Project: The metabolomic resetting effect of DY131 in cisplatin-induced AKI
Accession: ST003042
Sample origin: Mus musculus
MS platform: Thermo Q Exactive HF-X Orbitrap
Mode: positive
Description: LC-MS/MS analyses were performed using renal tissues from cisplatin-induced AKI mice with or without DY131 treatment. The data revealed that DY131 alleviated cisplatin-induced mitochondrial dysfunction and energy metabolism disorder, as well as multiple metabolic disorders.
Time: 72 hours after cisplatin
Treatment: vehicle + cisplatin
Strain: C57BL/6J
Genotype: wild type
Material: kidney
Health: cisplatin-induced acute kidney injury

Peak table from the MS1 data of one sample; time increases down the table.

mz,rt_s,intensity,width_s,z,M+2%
792.6,239,2.3e5,10,-,-
84.1,240,4.2e5,51,-,-
332.1,240,3.5e5,10,-,-
87.1,240,3.1e5,66,-,-
575.1,240,1.7e5,9,-,-
358.3,240,1.6e5,4,-,-
211.0,240,1.1e5,4,-,-
234.1,240,7.0e4,7,-,-
102.1,241,4.2e5,31,-,-
169.1,241,2.3e5,62,-,-
288.3,241,9.6e4,22,-,-
198.1,241,8.6e4,4,-,-
252.1,241,8.6e4,6,-,-
140.1,241,7.5e4,27,-,-
194.2,241,7.1e4,48,-,-
176.1,242,2.2e5,5,-,-
177.1,242,9.8e4,22,-,-
172.1,242,8.1e4,6,-,-
190.1,243,1.1e5,4,-,-
162.1,244,2.7e5,12,-,-
202.1,244,2.7e5,9,-,-
218.1,244,3.5e4,5,-,-
402.1,244,3.3e4,9,-,-
276.1,245,3.8e4,6,-,-
314.1,245,3.2e4,29,-,-
168.1,245,1.7e4,4,-,-
115.1,246,4.8e4,23,-,-
238.1,246,3.6e4,8,-,-
244.0,247,1.0e5,4,-,-
330.2,248,1.1e5,7,-,-
225.0,248,9.2e4,6,-,-
180.1,248,5.0e4,15,-,-
342.2,248,4.8e4,4,-,-
228.1,248,4.2e4,6,-,-
148.0,249,1.2e5,10,-,-
198.1,249,7.0e4,7,-,-
234.2,249,2.6e4,7,-,-
200.1,249,2.3e5,7,-,-
758.6,249,9.8e4,5,-,-
133.1,249,4.7e4,11,-,-
332.2,250,3.1e5,4,-,-
311.1,250,2.7e4,7,-,-
237.2,251,4.3e4,8,-,-
328.2,251,3.6e4,29,-,-
337.1,251,2.1e4,10,-,-
174.0,252,2.2e5,5,-,-
190.0,252,2.0e5,5,-,-
125.1,252,1.7e5,49,-,-
131.1,252,8.1e4,5,-,-
210.1,252,6.5e4,4,-,-
925.5,252,5.9e4,5,1,-
331.2,252,5.6e4,6,-,-
273.0,252,5.6e4,6,-,-
122.5,252,4.3e4,16,-,-
184.0,252,2.5e4,13,-,-
228.2,252,2.1e4,7,-,-
166.1,253,8.7e4,39,-,-
257.1,253,7.4e4,6,-,-
139.1,253,4.8e4,14,-,-
209.2,253,3.4e4,6,-,-
142.1,254,4.1e5,37,-,-
253.1,254,1.2e5,6,-,-
161.1,254,3.3e4,9,-,-
280.0,255,2.4e5,4,-,-
176.1,255,7.3e4,8,-,-
285.0,255,7.2e4,5,-,-
271.1,255,5.1e4,8,-,-
313.1,255,3.3e4,32,-,-
198.1,255,3.2e4,5,-,-
121.1,255,2.4e4,9,-,-
88.0,256,3.8e5,11,-,-
298.1,256,3.6e5,41,1,-
226.2,256,1.5e5,9,-,-
199.1,256,8.9e4,6,-,-
265.1,256,4.4e4,20,-,-
233.1,256,4.2e4,10,-,-
310.2,256,3.6e4,33,-,-
242.1,256,2.8e4,14,-,-
107.1,256,2.8e4,16,-,-
228.2,256,2.0e4,12,-,-
396.2,257,3.0e5,4,-,-
255.0,257,1.1e5,6,-,-
309.2,257,3.1e4,10,-,-
157.1,258,1.5e5,21,-,-
212.1,258,8.3e4,5,-,-
234.1,258,6.2e4,4,-,-
419.3,258,2.9e4,31,-,-
167.0,259,1.0e5,27,-,-
295.1,259,9.6e4,7,-,-
95.1,259,4.9e4,48,-,-
230.1,259,3.0e4,16,-,-
159.0,260,1.6e5,51,-,-
259.1,260,9.3e4,6,-,-
218.1,260,7.1e4,6,-,-
201.0,260,4.5e4,24,-,-
434.2,260,4.2e4,6,-,-
184.1,261,2.2e5,6,-,-
570.3,261,7.2e4,4,-,-
197.1,261,1.5e4,8,-,-
355.1,262,2.7e5,5,-,-
263.1,262,9.4e4,6,-,-
187.1,262,7.3e4,29,-,-
209.2,262,3.6e4,10,-,-
232.1,262,7.3e4,4,-,-
303.1,263,2.9e5,7,-,-
385.3,263,2.1e5,5,1,-
645.3,263,6.0e4,4,-,-
267.1,263,4.0e4,4,-,-
82.1,263,1.9e4,8,-,-
154.1,264,1.7e5,5,-,-
603.3,264,1.6e5,5,-,-
226.2,264,1.5e5,8,-,-
638.3,264,1.4e5,5,-,-
270.1,264,9.9e4,6,-,-
337.2,264,3.4e4,4,-,-
621.3,265,4.0e5,5,1,-
254.1,265,3.3e5,6,-,-
86.1,265,2.7e5,5,-,-
643.3,265,1.2e5,5,-,-
98.1,265,8.3e4,41,-,-
117.1,265,8.1e4,13,-,-
323.1,265,2.3e4,6,-,-
159.1,266,3.3e5,8,-,-
196.0,266,2.9e5,28,-,-
143.1,266,1.2e5,27,-,-
97.1,266,1.0e5,62,-,-
178.1,266,7.9e4,30,-,-
228.2,266,2.0e4,17,-,-
85.1,267,2.6e5,23,-,-
110.1,267,1.2e5,21,-,-
256.1,267,1.0e5,5,-,-
505.3,267,9.9e4,3,-,-
148.1,267,6.7e4,7,-,-
80.0,267,5.1e4,45,-,-
235.0,267,5.1e4,12,-,-
164.0,267,4.2e4,17,-,-
278.1,267,3.2e4,7,-,-
243.1,267,1.9e4,16,-,-
304.2,268,3.7e5,4,-,-
129.1,268,1.9e5,22,-,-
204.1,268,1.7e5,5,-,-
548.3,268,7.4e4,3,-,-
597.3,268,7.1e4,4,-,-
186.1,268,4.8e4,15,-,-
337.3,269,3.4e5,5,1,30
524.3,269,8.5e4,5,-,-
288.2,269,6.5e4,7,-,-
240.0,269,5.4e4,6,-,-
197.1,269,1.5e4,19,-,-
210.1,270,3.2e5,4,-,-
139.1,270,2.6e5,7,-,-
190.1,270,1.0e5,5,-,-
252.2,270,6.9e4,4,-,-
313.3,271,1.3e5,5,-,-
234.2,271,2.8e4,10,-,-
302.1,272,2.6e5,8,-,-
498.3,272,2.0e5,5,-,-
318.1,272,1.2e5,8,1,-
536.2,273,2.9e4,15,-,-
237.1,274,7.6e4,8,-,-
156.1,274,4.4e4,39,-,-
565.3,274,3.3e4,4,-,-
581.3,275,1.2e5,4,-,-
244.1,276,2.6e5,7,-,-
318.2,276,8.7e4,4,-,-
262.1,276,6.0e4,6,-,-
260.1,276,3.6e4,11,-,-
238.1,277,1.5e5,4,-,-
96.0,277,6.1e4,17,-,-
183.1,277,5.1e4,17,-,-
241.0,277,4.6e4,15,-,-
285.1,277,3.1e4,11,-,-
419.3,277,2.5e4,11,-,-
198.1,277,2.2e4,19,-,-
90.1,277,2.6e5,7,-,-
298.1,277,2.3e5,12,-,-
264.1,277,1.5e5,8,1,-
555.3,277,1.2e5,4,-,-
313.3,277,9.2e4,4,-,-
195.0,277,4.6e4,17,-,-
337.3,277,3.7e4,6,-,-
269.1,277,2.5e4,8,-,-
228.1,277,1.8e4,7,-,-
224.1,278,2.2e5,6,-,-
231.1,278,2.2e5,7,-,-
191.1,278,2.0e5,4,-,-
330.2,278,3.6e4,7,-,-
209.2,278,3.0e4,10,-,-
201.0,279,5.0e4,18,-,-
256.1,280,1.1e5,5,1,-
168.1,280,1.1e5,9,-,-
203.1,280,8.8e4,3,-,-
219.1,280,6.4e4,7,-,-
215.0,280,6.0e4,11,-,-
180.1,281,4.0e4,16,-,-
623.3,282,5.8e4,7,-,-
621.3,282,3.9e4,4,-,-
109.1,282,3.6e4,17,-,-
318.1,283,1.2e5,3,-,-
148.1,283,1.2e5,17,-,-
320.2,283,8.0e4,11,-,-
294.1,283,7.9e4,3,-,-
150.0,283,5.1e4,4,-,-
283.1,283,4.6e4,4,-,-
289.1,283,4.5e4,8,-,-
291.1,283,3.4e4,6,-,-
225.2,283,3.0e4,15,-,-
131.1,284,1.4e5,6,-,-
97.1,284,9.8e4,5,-,-
597.3,284,4.0e4,5,-,-
107.0,285,1.6e5,6,-,-
149.1,285,1.4e5,7,-,-
91.1,285,1.2e5,6,-,-
304.2,285,6.2e4,4,-,-
119.1,285,5.1e4,7,-,-
175.1,286,3.4e5,3,-,-
193.0,286,3.2e5,24,-,-
251.1,286,2.0e5,6,-,-
288.2,286,1.7e5,4,-,-
266.1,286,1.6e5,4,-,-
163.1,286,1.2e5,9,-,-
501.0,286,9.7e4,4,-,-
388.0,286,9.2e4,4,-,-
275.0,286,8.7e4,4,-,-
160.1,286,7.0e4,7,-,-
248.1,286,3.2e4,7,-,-
212.2,286,2.9e4,16,-,-
229.2,287,2.9e5,6,-,-
159.1,287,1.3e5,6,-,-
252.2,287,8.5e4,8,-,-
316.0,287,8.0e4,4,-,-
88.1,291,9.8e4,12,-,-
220.1,293,3.9e5,9,-,-
156.0,294,3.8e5,6,-,-
257.1,294,3.0e5,5,-,-
199.0,296,2.8e5,18,-,-
190.1,296,2.7e5,9,-,-
247.2,296,2.5e5,9,-,-
176.1,296,2.3e5,6,-,-
185.0,296,1.3e5,20,-,-
196.0,297,1.0e5,16,-,-
148.1,297,9.2e4,8,-,-
206.1,298,4.0e5,7,-,-
232.1,298,1.8e5,7,-,-
306.1,298,9.9e4,9,-,-
202.1,299,2.1e5,24,-,-
254.1,299,1.9e5,4,-,-
162.1,299,1.7e5,4,-,-
201.2,299,1.2e5,4,-,-
298.0,299,5.9e4,17,-,-
288.2,299,5.4e4,4,-,-
189.1,300,2.2e5,6,-,-
255.1,300,1.2e5,5,-,-
72.1,300,1.1e5,5,-,-
271.1,300,1.1e5,7,-,-
328.1,300,5.0e4,7,-,-
293.1,300,4.3e4,5,-,-
228.1,301,3.6e5,7,-,-
172.1,301,1.6e5,7,-,-
80.0,301,5.8e4,10,-,-
117.1,302,3.9e5,8,-,-
183.1,302,3.3e5,5,1,-
250.1,302,1.8e5,7,-,-
266.1,302,1.0e5,7,-,-
211.1,302,6.6e4,6,-,-
177.1,302,6.5e4,5,-,-
131.1,302,1.5e5,13,-,-
231.1,302,8.4e4,5,-,-
96.0,302,4.5e4,6,-,-
70.1,302,3.4e4,14,-,-
239.1,303,1.1e5,5,-,-
323.0,303,7.5e4,14,-,-
195.0,303,6.9e4,17,-,-
200.1,304,1.9e5,5,-,-
361.1,304,1.2e5,4,-,-
146.1,304,8.0e4,6,-,-
341.2,304,6.8e4,7,-,-
115.1,304,4.9e4,16,-,-
301.1,304,3.4e4,7,-,-
234.1,305,3.0e5,5,-,-
144.1,305,1.9e5,21,1,-
237.1,305,1.6e5,7,-,-
216.1,305,1.3e5,5,-,-
256.1,305,1.2e5,7,-,-
85.1,305,1.0e5,10,-,-
245.1,305,7.4e4,6,-,-
180.1,306,1.0e5,8,-,-
213.1,306,3.3e4,16,-,-
111.1,307,3.9e5,15,-,-
138.1,307,3.5e5,5,-,-
201.0,307,7.7e4,19,-,-
194.2,307,3.8e4,9,-,-
109.1,307,3.0e4,12,-,-
236.1,308,1.4e5,4,-,-
175.1,308,1.1e5,4,-,-
285.1,309,1.4e5,4,-,-
215.1,309,1.4e5,4,-,-
158.1,309,7.7e4,9,-,-
339.0,309,7.5e4,15,-,-
298.1,309,6.4e4,11,-,-
288.3,309,4.0e4,7,-,-
307.0,309,3.6e4,11,-,-
303.2,309,3.5e4,6,-,-
170.1,309,1.9e4,6,-,-
260.1,310,2.8e5,5,1,-
212.1,310,2.3e5,4,-,-
232.0,310,3.9e4,4,-,-
248.0,310,2.6e4,7,-,-
246.1,311,3.7e5,6,-,-
101.1,311,1.9e5,15,-,-
129.1,311,5.5e4,14,-,-
184.0,311,2.7e4,5,-,-
419.3,311,2.5e4,10,-,-
217.1,312,2.2e5,4,-,-
139.0,312,1.7e5,21,-,-
225.0,312,5.1e4,17,-,-
335.1,312,2.6e4,5,-,-
100.1,313,1.2e5,18,-,-
274.2,313,1.2e5,4,-,-
320.1,313,1.1e5,5,-,-
279.0,313,1.0e5,4,-,-
263.1,313,9.2e4,5,-,-
239.1,313,6.4e4,6,-,-
227.1,313,5.1e4,5,-,-
310.1,313,3.3e4,12,-,-
232.1,313,2.3e4,6,-,-
153.1,314,3.3e5,5,-,-
241.0,314,1.7e5,20,-,-
203.1,314,8.9e4,3,-,-
359.1,314,7.3e4,3,-,-
361.1,314,6.5e4,3,-,-
205.1,314,6.5e4,5,-,-
434.1,314,5.0e4,8,-,-
375.1,314,4.6e4,3,-,-
103.1,315,7.8e4,4,-,-
209.0,315,7.4e4,3,-,-
302.2,315,6.7e4,5,-,-
160.1,315,4.6e4,5,-,-
414.0,316,2.9e5,8,-,-
90.1,316,1.0e5,40,-,-
125.6,317,4.0e5,4,-,-
395.0,317,3.0e5,6,1,-
518.1,317,2.9e5,4,-,-
878.1,317,2.3e5,4,-,-
1001.1,317,2.2e5,4,-,-
94.1,317,2.0e5,4,-,-
1018.1,317,1.6e5,4,-,-
230.0,317,1.5e5,6,-,-
314.0,317,1.3e5,6,-,-
149.0,317,1.1e5,6,-,-
74.1,317,5.0e4,12,-,-
330.0,318,2.8e5,8,-,-
270.0,318,2.6e5,8,-,-
157.1,318,2.6e5,6,-,-
310.1,318,1.7e5,16,-,-
582.5,318,1.1e5,5,-,-
318.2,318,9.2e4,8,-,-
332.5,318,8.9e4,5,-,-
312.0,318,6.8e4,4,-,-
200.0,318,6.6e4,27,-,-
80.0,318,6.3e4,11,-,-
154.0,319,1.7e5,4,-,-
287.0,319,1.3e5,6,-,-
387.0,319,1.3e5,5,-,-
125.1,319,1.1e5,25,-,-
269.1,320,2.4e5,5,-,-
100.1,320,1.4e5,8,-,-
173.1,320,8.4e4,6,-,-
106.1,321,2.1e5,4,-,-
236.1,321,4.0e4,4,-,-
282.1,321,3.5e4,4,-,-
262.1,322,1.5e5,5,-,-
475.2,322,7.3e4,3,-,-
148.1,323,3.5e5,6,-,-
124.1,323,2.0e5,4,-,-
326.1,323,1.4e5,4,-,-
302.2,323,1.0e5,4,-,-
288.2,323,5.9e4,10,-,-
430.2,323,3.7e4,5,-,-
244.1,324,2.7e5,5,-,-
122.1,324,2.5e5,11,-,-
219.0,324,2.4e5,4,-,-
159.1,324,2.4e5,6,-,-
263.1,324,2.0e5,10,-,-
343.2,324,1.5e5,6,-,-
161.1,324,9.3e4,4,-,-
271.2,324,8.9e4,6,-,-
259.1,324,8.8e4,6,-,-
391.1,324,8.4e4,4,-,-
359.1,324,7.4e4,9,-,-
152.1,324,6.5e4,11,-,-
257.1,324,4.8e4,8,-,-
228.1,325,1.6e5,4,-,-
279.0,325,1.3e5,5,-,-
344.2,325,9.6e4,11,-,-
344.0,325,8.2e4,6,-,-
247.1,325,5.3e4,10,-,-
434.1,325,5.2e4,5,-,-
198.1,325,5.0e4,11,-,-
166.1,325,1.1e5,13,-,-
